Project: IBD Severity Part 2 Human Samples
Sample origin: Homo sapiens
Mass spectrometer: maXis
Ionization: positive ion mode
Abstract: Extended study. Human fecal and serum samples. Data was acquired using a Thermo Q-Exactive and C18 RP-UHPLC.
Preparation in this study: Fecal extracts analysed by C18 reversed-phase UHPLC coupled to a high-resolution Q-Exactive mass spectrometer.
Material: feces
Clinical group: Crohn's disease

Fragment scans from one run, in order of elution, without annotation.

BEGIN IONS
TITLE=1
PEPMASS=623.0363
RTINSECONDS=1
331.9515 4
351.9624 7
393.9712 13
413.9724 8
415.9756 9
455.9886 15
457.9850 4
475.9945 12
477.9912 30
540.0063 78
541.0095 8
558.0178 20
623.0309 100
END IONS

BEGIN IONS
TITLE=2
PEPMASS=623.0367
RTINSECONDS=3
331.9565 4
351.9623 6
393.9719 11
413.9759 4
415.9729 7
455.9881 9
457.9836 4
475.9939 11
477.9896 23
540.0069 73
541.0090 7
558.0178 23
623.0317 100
END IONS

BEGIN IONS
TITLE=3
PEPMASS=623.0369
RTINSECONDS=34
331.9547 4
351.9594 5
353.9541 4
373.9667 4
393.9720 9
413.9770 9
415.9740 7
455.9885 11
475.9901 11
477.9903 21
540.0067 79
541.0087 8
558.0181 16
623.0315 100
END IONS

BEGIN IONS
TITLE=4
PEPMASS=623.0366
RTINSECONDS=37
269.9356 4
329.9588 4
331.9519 5
351.9586 5
393.9729 13
413.9771 9
415.9718 9
455.9867 12
475.9930 14
477.9900 27
540.0059 73
541.0076 8
558.0177 24
623.0323 100
END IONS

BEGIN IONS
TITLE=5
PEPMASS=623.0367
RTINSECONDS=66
289.9440 4
331.9535 8
351.9598 5
393.9703 13
413.9751 9
415.9732 11
455.9910 14
457.9833 8
475.9944 13
477.9881 30
540.0070 82
541.0073 11
558.0167 25
623.0330 100
END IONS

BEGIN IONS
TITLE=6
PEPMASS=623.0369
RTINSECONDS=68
289.9464 5
331.9527 8
351.9601 5
393.9700 15
413.9757 11
415.9728 11
455.9872 15
457.9849 6
475.9942 17
477.9878 30
540.0062 89
541.0092 6
558.0159 29
623.0308 100
END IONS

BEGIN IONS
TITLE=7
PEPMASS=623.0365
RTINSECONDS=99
269.9376 5
331.9499 8
351.9675 5
393.9707 13
413.9774 11
415.9746 14
455.9889 17
457.9828 5
475.9940 17
477.9895 28
540.0063 89
541.0074 10
558.0176 24
623.0311 100
END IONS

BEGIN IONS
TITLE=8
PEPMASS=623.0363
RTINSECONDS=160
331.9544 10
393.9710 12
413.9768 8
415.9756 8
416.9601 5
455.9874 15
457.9863 5
475.9926 21
477.9900 32
478.9841 4
540.0071 73
541.0062 9
558.0175 29
623.0327 100
END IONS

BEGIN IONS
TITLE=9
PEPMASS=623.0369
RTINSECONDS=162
291.9402 4
331.9532 6
351.9582 5
393.9710 11
413.9771 6
415.9743 7
455.9864 13
457.9813 7
475.9953 13
477.9885 30
540.0060 77
541.0096 10
558.0190 24
623.0330 100
END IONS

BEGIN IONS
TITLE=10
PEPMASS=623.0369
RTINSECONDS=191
331.9552 10
351.9601 9
353.9578 5
393.9707 17
413.9756 14
415.9716 13
455.9893 19
475.9946 15
477.9890 42
478.9856 5
540.0065 86
541.0079 12
558.0170 26
623.0331 100
END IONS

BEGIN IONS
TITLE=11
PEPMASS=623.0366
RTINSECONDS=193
331.9593 5
393.9732 9
413.9798 9
415.9742 9
455.9905 14
457.9877 4
475.9955 15
477.9886 28
478.9838 5
540.0063 78
541.0049 9
558.0175 18
559.0148 4
623.0320 100
END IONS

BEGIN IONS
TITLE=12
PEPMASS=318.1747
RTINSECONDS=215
84.9612 27
120.0801 28
132.0821 28
159.0920 100
170.0612 25
175.0747 35
188.0674 24
260.8909 31
274.1625 23
283.1154 30
315.6623 31
END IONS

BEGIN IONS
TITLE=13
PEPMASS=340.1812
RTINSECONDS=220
84.0462 18
124.0766 13
138.0925 19
161.0133 16
259.0895 20
285.1113 15
307.0407 15
315.6562 17
337.6714 82
340.1770 100
END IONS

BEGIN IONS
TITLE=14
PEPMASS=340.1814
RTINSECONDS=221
89.0610 18
129.0551 15
134.8871 12
232.8993 13
260.9281 15
294.1732 13
340.1777 100
END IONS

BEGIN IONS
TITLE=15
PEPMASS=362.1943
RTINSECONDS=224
124.0756 4
224.9426 3
291.0713 3
337.6706 4
359.6838 10
360.1946 4
362.1926 100
END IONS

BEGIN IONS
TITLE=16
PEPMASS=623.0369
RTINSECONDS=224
289.9493 4
331.9529 6
351.9604 4
393.9718 10
395.9678 5
413.9760 8
415.9737 7
455.9884 13
475.9972 13
477.9857 20
540.0069 81
541.0090 10
558.0198 26
623.0316 100
END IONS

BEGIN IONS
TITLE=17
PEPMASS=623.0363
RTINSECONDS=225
269.9408 4
331.9546 5
351.9618 7
393.9712 12
413.9760 12
415.9742 10
455.9886 13
475.9954 17
477.9892 28
540.0064 74
541.0095 8
558.0170 30
559.0222 5
623.0314 100
END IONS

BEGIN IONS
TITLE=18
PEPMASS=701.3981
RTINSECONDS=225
616.7937 4
644.0062 25
701.3922 100
END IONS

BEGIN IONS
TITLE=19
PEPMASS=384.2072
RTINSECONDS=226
120.0811 2
133.0855 2
253.0601 2
295.1982 2
300.1778 2
319.9024 2
381.6983 5
382.2012 2
384.2048 100
END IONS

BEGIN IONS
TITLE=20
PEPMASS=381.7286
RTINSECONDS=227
129.1022 86
159.1125 78
163.1350 71
181.0253 94
199.0895 72
218.1029 98
226.0463 92
240.1119 100
244.0547 74
259.0844 78
262.1270 97
301.0212 71
321.1237 74
331.2205 78
END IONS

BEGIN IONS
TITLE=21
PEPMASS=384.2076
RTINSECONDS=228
180.1021 4
181.0246 9
226.0423 4
227.0520 4
238.0418 3
249.1033 3
273.9037 4
309.0225 3
333.0431 3
381.7032 7
382.1370 3
384.2043 100
END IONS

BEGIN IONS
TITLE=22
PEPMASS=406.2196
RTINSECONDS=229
99.9869 2
287.0923 2
300.0297 2
403.2092 6
403.7088 5
404.2127 3
406.2174 100
END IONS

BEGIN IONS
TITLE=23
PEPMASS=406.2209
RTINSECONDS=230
124.0757 3
187.0864 4
227.0808 3
232.9326 4
246.1201 9
260.1021 3
292.1030 4
310.9617 3
403.1992 5
403.7104 3
406.2173 100
END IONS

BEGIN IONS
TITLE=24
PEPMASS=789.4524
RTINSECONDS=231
622.0196 5
644.0092 5
789.4476 100
END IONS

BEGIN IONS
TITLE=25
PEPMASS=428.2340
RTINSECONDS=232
84.0439 2
89.0595 2
158.9630 2
177.1108 3
180.0999 11
303.1687 2
304.1308 4
304.1763 2
305.1398 2
366.9442 2
425.2166 5
425.7268 8
426.2312 3
428.2309 100
END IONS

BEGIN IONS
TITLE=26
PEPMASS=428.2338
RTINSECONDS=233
70.0669 2
180.1035 10
181.1054 5
204.1008 3
224.0673 3
302.1200 5
303.1713 5
304.1711 3
322.8269 3
410.1870 3
425.2163 4
425.7240 5
426.2213 3
428.2300 100
END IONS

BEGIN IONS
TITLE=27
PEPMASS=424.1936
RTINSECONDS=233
120.0829 6
124.0766 16
171.0050 6
172.9821 4
180.1022 100
181.1034 11
257.1295 5
277.0996 5
281.9497 4
302.1231 4
303.1704 12
331.2168 4
END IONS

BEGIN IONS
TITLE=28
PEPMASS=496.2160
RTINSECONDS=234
120.0792 6
124.0768 12
180.1016 100
181.1054 8
204.9727 4
303.1704 25
304.1755 4
306.2830 3
428.7608 4
END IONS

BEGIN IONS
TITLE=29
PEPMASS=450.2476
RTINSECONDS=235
84.0803 2
144.0748 2
166.0890 2
221.1265 4
237.0543 2
290.1051 3
308.1135 10
325.1476 2
356.4347 2
359.2481 2
430.0811 2
447.2450 5
447.7399 6
450.2444 100
END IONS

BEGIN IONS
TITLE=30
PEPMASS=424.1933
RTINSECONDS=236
124.0756 18
139.0952 3
162.0914 4
179.0934 2
180.1025 100
181.1064 20
182.1120 3
221.1220 2
303.1725 6
313.2135 3
340.1414 2
369.1785 3
END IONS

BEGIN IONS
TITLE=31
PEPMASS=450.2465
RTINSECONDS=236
250.0444 6
303.1723 5
447.2361 9
447.3008 7
450.2450 100
END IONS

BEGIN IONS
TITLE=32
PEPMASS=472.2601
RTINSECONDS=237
89.0603 3
120.0834 2
133.0905 3
144.0776 3
166.0867 3
180.1035 6
229.1524 13
287.1346 2
303.1754 2
346.1617 3
469.2497 9
469.7513 6
470.3214 3
472.2572 100
END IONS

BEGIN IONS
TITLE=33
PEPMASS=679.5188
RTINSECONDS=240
326.2759 5
519.2430 6
552.3542 5
661.5007 22
662.5083 6
677.3676 11
679.5140 100
END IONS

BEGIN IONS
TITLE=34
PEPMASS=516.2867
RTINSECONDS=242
180.1030 12
188.1045 6
225.1242 7
303.1709 6
325.1598 5
353.1677 6
375.1497 5
513.2649 15
513.7698 6
514.3001 5
516.2849 100
END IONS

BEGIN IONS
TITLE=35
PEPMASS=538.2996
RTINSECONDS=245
120.0825 5
161.0968 6
535.2872 4
535.7857 5
538.2952 100
END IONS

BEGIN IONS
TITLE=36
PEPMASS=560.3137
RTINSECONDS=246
73.0299 2
166.0898 5
262.0852 3
363.1477 3
557.2969 9
560.3116 100
END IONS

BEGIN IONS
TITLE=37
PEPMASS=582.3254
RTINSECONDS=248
215.1422 5
579.8214 7
582.3252 100
END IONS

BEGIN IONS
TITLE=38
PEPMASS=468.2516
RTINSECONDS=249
168.0782 2
182.0910 3
225.1399 2
226.1442 2
271.1436 4
283.1491 3
285.1600 16
286.1656 2
343.1641 20
344.1734 100
345.1770 23
346.1761 4
347.1717 8
468.2458 6
END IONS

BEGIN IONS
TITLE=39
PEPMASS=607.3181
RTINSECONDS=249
180.1063 6
301.1526 5
333.1561 9
343.1649 5
359.1638 23
464.2224 10
465.2281 26
466.2237 12
589.3038 9
590.3036 5
604.3351 100
604.8358 48
605.3342 44
607.3110 8
END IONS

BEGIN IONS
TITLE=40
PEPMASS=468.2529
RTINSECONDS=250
110.0720 4
180.1030 3
211.1259 3
225.1417 3
270.1347 3
271.1426 9
284.1492 2
285.1600 26
286.1633 6
343.1657 16
344.1738 100
345.1762 30
347.1718 10
468.2496 3
END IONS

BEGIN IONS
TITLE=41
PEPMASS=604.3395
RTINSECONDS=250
133.0838 4
166.0894 6
303.1714 4
359.1599 17
458.1846 4
465.2252 7
466.2328 4
482.2262 18
483.2312 13
528.5503 3
589.3024 14
601.3267 8
602.2878 4
604.3362 100
END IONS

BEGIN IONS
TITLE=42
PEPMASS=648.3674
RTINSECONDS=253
133.0865 4
166.0918 4
303.1681 4
316.1553 3
544.7689 3
587.2839 3
645.3624 3
645.8527 5
646.0273 5
646.3414 4
648.3629 100
END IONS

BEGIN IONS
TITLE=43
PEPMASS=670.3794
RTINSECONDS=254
133.0846 5
144.0723 3
166.0912 11
315.1672 3
526.2378 3
529.1973 4
552.1193 3
622.0243 9
637.2940 5
667.3658 4
667.8599 6
668.3945 3
668.7714 3
670.3733 100
END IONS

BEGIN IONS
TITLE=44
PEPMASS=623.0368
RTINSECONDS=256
331.9537 11
351.9605 7
393.9726 16
395.9714 5
413.9770 8
415.9726 14
455.9890 14
457.9784 6
475.9945 15
477.9904 34
540.0065 88
541.0080 12
558.0172 24
623.0305 100
END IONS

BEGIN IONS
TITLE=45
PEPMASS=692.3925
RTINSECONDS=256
144.0742 6
166.0917 11
242.9250 4
303.1682 7
304.1775 5
513.9519 4
690.2980 10
692.3870 100
END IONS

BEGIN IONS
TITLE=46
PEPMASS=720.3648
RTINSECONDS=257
180.1009 3
415.1604 3
472.2100 100
473.2076 24
474.2086 4
477.1036 3
496.1535 2
515.8906 2
595.2747 6
596.2730 8
597.2854 4
622.0373 4
643.2435 3
720.3596 65
END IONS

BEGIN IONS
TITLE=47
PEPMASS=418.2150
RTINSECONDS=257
120.0829 4
122.0894 3
124.0794 4
126.0570 3
140.0691 4
220.0959 4
235.1238 9
249.1413 11
282.8702 3
290.1168 4
294.1364 100
295.1404 13
296.1443 3
END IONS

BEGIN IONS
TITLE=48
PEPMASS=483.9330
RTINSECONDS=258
90.9789 5
133.0868 9
144.0760 16
188.1080 7
232.1331 6
288.9281 6
338.2389 6
345.1448 16
359.1619 6
361.1840 7
443.1517 7
481.9267 13
482.2622 25
483.9320 100
END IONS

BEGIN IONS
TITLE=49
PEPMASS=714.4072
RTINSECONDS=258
210.1176 7
567.2101 6
616.9043 6
711.3852 7
711.9009 6
714.4019 100
END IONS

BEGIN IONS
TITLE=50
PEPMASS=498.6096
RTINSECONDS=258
180.1016 8
337.0218 4
375.2142 4
414.9533 4
464.2448 4
479.2449 5
496.2045 4
496.6012 14
496.9334 15
498.6073 100
END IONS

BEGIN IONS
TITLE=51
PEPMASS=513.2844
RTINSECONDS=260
133.0861 4
144.0756 8
180.1025 9
389.1465 5
391.1390 4
397.3112 5
398.3139 4
437.8986 5
454.1642 4
496.9384 4
511.2783 13
511.6119 13
513.2812 100
END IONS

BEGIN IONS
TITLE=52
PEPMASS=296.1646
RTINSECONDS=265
96.0810 20
106.0644 10
110.0595 28
124.0762 100
125.0836 49
126.0900 8
136.0764 10
164.0713 22
180.1013 9
212.1277 6
225.1405 13
271.1460 8
283.1441 12
285.1611 48
END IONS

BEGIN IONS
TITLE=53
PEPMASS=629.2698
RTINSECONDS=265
343.1634 38
344.1729 9
381.1121 20
382.1141 10
399.1249 59
400.1256 19
401.1383 15
505.1839 14
506.1964 65
507.2017 29
524.2100 18
591.3151 23
622.0284 16
629.2649 100
END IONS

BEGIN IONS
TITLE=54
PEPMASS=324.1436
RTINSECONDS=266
79.0544 9
96.0780 6
110.0591 11
124.0761 100
125.0839 78
126.0921 64
196.0875 6
249.1610 6
315.1379 18
END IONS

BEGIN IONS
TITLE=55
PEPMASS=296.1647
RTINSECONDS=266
96.0813 8
110.0604 27
124.0763 100
125.0842 41
136.0756 9
164.0703 26
180.1034 6
211.1212 8
225.1416 7
271.1429 6
283.1443 7
284.1487 7
285.1603 38
286.1617 9
END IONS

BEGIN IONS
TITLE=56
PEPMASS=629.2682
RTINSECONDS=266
343.1653 61
344.1672 14
381.1111 38
382.1178 14
399.1238 59
400.1278 19
505.1904 12
506.1976 86
507.2009 22
524.2102 25
591.3152 24
592.3158 13
622.0304 18
629.2659 100
END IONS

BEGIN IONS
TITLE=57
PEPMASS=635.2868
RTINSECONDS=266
343.1668 26
344.1729 9
345.1578 10
365.1483 11
387.1287 100
388.1338 24
389.1440 11
468.2249 9
512.2142 74
513.2184 17
591.3197 25
592.3243 12
613.3005 13
635.2800 65
END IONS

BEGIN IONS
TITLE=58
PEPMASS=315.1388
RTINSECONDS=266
96.0809 6
110.0603 26
111.0642 7
124.0764 67
125.0838 100
126.0913 49
187.0746 5
191.0632 3
209.0717 3
218.0742 5
254.0721 3
255.1084 4
301.1201 3
309.0895 4
END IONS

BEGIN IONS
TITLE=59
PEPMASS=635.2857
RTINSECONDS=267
343.1577 21
344.1432 10
365.1438 11
387.1287 100
388.1329 34
389.1429 19
466.2180 10
468.2241 14
511.1984 12
512.2141 90
513.2142 20
591.3135 26
615.2701 12
635.2863 75
END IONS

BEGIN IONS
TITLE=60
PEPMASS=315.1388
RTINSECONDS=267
96.0813 7
110.0597 31
124.0759 59
125.0835 100
126.0907 50
127.0903 5
186.9248 6
188.9136 4
218.0517 4
224.0854 4
230.8859 5
239.0882 8
254.0708 5
262.1041 5
END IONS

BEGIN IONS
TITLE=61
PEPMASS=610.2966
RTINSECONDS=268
144.0754 17
177.1117 16
188.1047 19
303.1713 36
304.1708 15
313.1508 17
325.1510 22
343.1652 17
365.1461 99
466.2324 16
489.2187 24
490.2313 100
591.3186 67
592.3234 29
END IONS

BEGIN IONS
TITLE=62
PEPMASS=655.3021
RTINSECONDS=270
180.1027 13
236.0928 6
304.1793 5
309.1240 5
345.1451 100
346.1454 14
457.2201 6
469.2149 7
470.2256 6
471.2334 8
496.2054 7
514.2158 11
516.2321 5
622.2891 6
END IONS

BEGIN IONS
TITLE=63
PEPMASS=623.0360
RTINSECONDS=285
331.9541 7
351.9653 4
353.9525 4
393.9695 16
413.9768 12
415.9696 9
455.9890 12
457.9815 4
475.9925 16
477.9901 26
540.0063 78
541.0067 9
558.0166 27
623.0316 100
END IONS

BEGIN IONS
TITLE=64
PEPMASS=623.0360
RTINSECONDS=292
89.0605 11
133.0873 10
357.1572 10
393.9742 16
413.9756 7
415.9755 9
455.9864 15
457.9818 7
475.9955 21
477.9897 28
540.0063 86
541.0068 9
558.0140 26
623.0320 100
END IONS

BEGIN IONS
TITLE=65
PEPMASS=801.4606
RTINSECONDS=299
148.1117 11
180.1014 14
209.1283 21
228.9668 6
291.1750 14
303.1714 100
374.2091 21
387.2100 8
499.2946 25
511.2917 80
512.2891 27
513.2927 9
676.3706 11
725.5878 5
END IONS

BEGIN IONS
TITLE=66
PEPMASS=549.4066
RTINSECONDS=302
124.0755 5
393.2083 5
411.2180 12
413.2414 11
429.2388 12
447.2433 43
448.2470 12
493.1921 8
509.1909 18
510.2080 7
527.1973 39
528.2022 17
545.2109 7
549.4000 100
END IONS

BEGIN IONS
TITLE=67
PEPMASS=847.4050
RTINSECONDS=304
146.0613 12
211.1464 19
259.1500 10
268.1645 18
291.1097 10
300.1345 18
413.2200 18
474.2035 32
628.2661 10
629.2862 11
637.2713 13
734.3240 20
741.3667 16
847.4045 100
END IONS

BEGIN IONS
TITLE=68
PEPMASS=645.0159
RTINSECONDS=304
73.0298 18
164.0370 17
206.0806 19
289.0224 16
317.1565 20
511.1971 18
517.2158 18
522.2151 19
525.4362 18
563.4813 16
599.2158 16
645.0189 100
END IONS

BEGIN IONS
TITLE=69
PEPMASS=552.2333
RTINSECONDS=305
395.2259 71
396.2295 11
413.2365 100
414.2387 27
431.2471 35
432.2557 13
447.2453 6
493.1926 60
494.1971 24
495.2162 6
511.2027 59
512.2036 16
513.1979 6
529.2077 7
END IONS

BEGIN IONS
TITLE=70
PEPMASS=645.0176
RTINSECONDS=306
385.0920 34
522.1932 29
555.1713 33
557.0295 38
578.9828 29
623.1456 37
645.0170 100
END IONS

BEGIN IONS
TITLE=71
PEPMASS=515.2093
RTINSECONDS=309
142.9393 93
388.8560 5
395.2557 100
396.2610 20
397.2574 5
417.2405 13
435.2486 10
515.2104 11
END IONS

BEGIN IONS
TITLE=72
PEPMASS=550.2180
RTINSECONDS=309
411.2203 26
429.2278 18
430.2402 5
447.2420 84
448.2468 16
449.2542 4
509.1865 33
510.1923 13
527.1974 100
528.2049 33
529.1995 9
531.1899 4
545.2108 28
546.2128 10
END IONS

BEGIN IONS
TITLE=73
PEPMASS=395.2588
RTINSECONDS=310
228.8951 7
258.8858 5
311.0335 9
395.2571 100
END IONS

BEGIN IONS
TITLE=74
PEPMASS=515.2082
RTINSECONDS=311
142.9391 46
144.9394 5
160.9505 3
162.1104 8
285.8866 3
289.1678 3
294.1265 3
395.2562 100
396.2576 26
397.2830 5
417.2382 9
435.2419 5
436.2536 4
444.8215 3
END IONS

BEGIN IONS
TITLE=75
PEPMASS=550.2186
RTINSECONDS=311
411.2208 17
429.2296 23
430.2383 7
447.2440 65
448.2479 24
465.2554 8
509.1887 29
510.1908 13
527.1995 100
528.1970 21
529.2018 11
545.2093 30
546.2136 11
547.2118 6
END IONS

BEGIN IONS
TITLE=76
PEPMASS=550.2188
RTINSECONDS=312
393.2113 11
411.2235 35
412.2276 12
429.2330 43
430.2372 9
447.2415 74
448.2454 20
449.2519 14
509.1879 37
510.1905 8
511.1938 9
527.2007 100
528.2027 25
545.2081 38
END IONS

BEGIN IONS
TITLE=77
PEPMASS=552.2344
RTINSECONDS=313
395.2274 59
411.2203 18
413.2366 100
414.2417 24
431.2480 42
447.2429 20
449.2538 18
493.1957 44
494.1950 24
511.2048 71
512.2047 20
513.2087 12
527.1999 23
529.2129 26
END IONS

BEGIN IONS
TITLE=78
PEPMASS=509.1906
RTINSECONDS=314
149.1328 5
267.0851 6
331.1614 5
395.2288 48
396.2306 13
413.2353 100
414.2462 32
431.2460 34
432.2582 6
447.2320 6
449.2586 30
450.2662 5
493.1936 37
494.1982 9
END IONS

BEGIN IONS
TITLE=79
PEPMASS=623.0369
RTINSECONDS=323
289.9432 4
331.9575 10
393.9721 12
413.9803 9
415.9734 10
455.9890 16
457.9849 5
475.9931 17
477.9902 32
478.9839 5
540.0071 100
541.0106 14
558.0181 20
623.0329 92
END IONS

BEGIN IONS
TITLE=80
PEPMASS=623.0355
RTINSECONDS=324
125.9941 5
269.9349 5
331.9565 10
393.9697 10
413.9764 10
415.9743 7
455.9861 12
457.9892 5
475.9921 16
477.9883 32
540.0045 91
541.0085 9
558.0168 27
623.0309 100
END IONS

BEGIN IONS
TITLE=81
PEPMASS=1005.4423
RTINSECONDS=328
262.8858 8
357.2796 12
375.2870 2
397.2688 5
631.0752 2
631.1529 100
632.1544 29
633.1486 12
634.1556 4
635.1517 3
636.1379 3
637.1752 5
649.1685 4
1005.4340 19
END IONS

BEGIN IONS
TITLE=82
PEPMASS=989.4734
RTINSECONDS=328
142.9374 8
397.2738 14
517.2205 100
518.2231 27
519.2157 13
535.2267 26
633.2126 6
886.4971 5
887.4816 23
888.4897 13
891.4939 15
909.5063 40
910.5182 17
911.5298 8
END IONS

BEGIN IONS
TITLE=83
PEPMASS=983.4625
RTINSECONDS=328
357.2765 10
397.2711 20
398.2779 6
511.2104 5
511.3210 4
517.2197 24
529.2151 12
531.2244 4
885.4871 100
886.4902 45
887.4822 18
888.5184 6
889.4894 4
909.5053 10
END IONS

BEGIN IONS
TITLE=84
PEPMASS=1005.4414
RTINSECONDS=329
262.8904 5
357.2781 5
358.2844 5
397.2659 5
534.1998 3
631.1512 100
632.1580 22
633.1539 12
634.1688 11
635.1468 4
637.1744 6
649.1642 15
650.1666 3
1005.4299 17
END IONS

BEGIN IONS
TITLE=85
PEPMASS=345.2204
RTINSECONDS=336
146.0615 39
147.0573 25
161.0691 17
162.0542 18
170.0591 19
172.0396 16
173.0706 14
184.0756 29
185.0748 13
187.0875 18
206.0700 15
284.2020 32
285.1965 100
345.2205 14
END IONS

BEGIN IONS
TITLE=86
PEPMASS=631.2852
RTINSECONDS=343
180.1017 41
303.1696 16
329.1166 37
347.1278 63
348.1310 12
359.1260 11
365.1400 65
366.1440 12
377.1414 8
452.1852 18
506.1982 17
508.2097 42
509.2138 10
631.2798 100
END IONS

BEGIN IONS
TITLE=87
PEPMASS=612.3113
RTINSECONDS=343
180.1027 28
181.1053 3
202.0849 11
303.1706 78
304.1739 15
313.1530 100
314.1549 13
325.1527 66
326.1566 8
468.2508 16
469.2558 5
490.2315 14
491.2343 3
508.2116 6
END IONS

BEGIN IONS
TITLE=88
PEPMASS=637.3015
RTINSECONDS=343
180.1026 7
224.0656 33
313.1544 13
335.1343 100
336.1380 15
347.1336 33
387.1298 37
388.1340 14
389.1422 8
492.2081 10
512.2166 35
617.2936 32
618.3000 15
637.2969 54
END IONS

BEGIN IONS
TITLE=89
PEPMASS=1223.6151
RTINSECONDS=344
615.3141 10
616.3183 1
617.2966 1
631.2821 21
632.2848 8
633.2849 2
637.2985 13
638.2937 1
921.4424 1
933.4531 1
1223.6072 100
END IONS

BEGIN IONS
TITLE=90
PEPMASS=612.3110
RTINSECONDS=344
180.1025 28
181.1061 4
202.0852 9
303.1710 88
304.1743 17
313.1531 100
314.1562 13
325.1533 65
326.1564 8
468.2499 14
469.2503 4
490.2314 13
508.2146 5
593.3327 5
END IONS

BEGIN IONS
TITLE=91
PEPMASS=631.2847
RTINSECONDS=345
180.1021 43
303.1700 16
329.1181 58
347.1289 99
348.1323 16
359.1263 16
365.1383 93
366.1411 20
377.1393 12
452.1862 19
506.1939 20
508.2135 47
509.2145 16
631.2806 100
END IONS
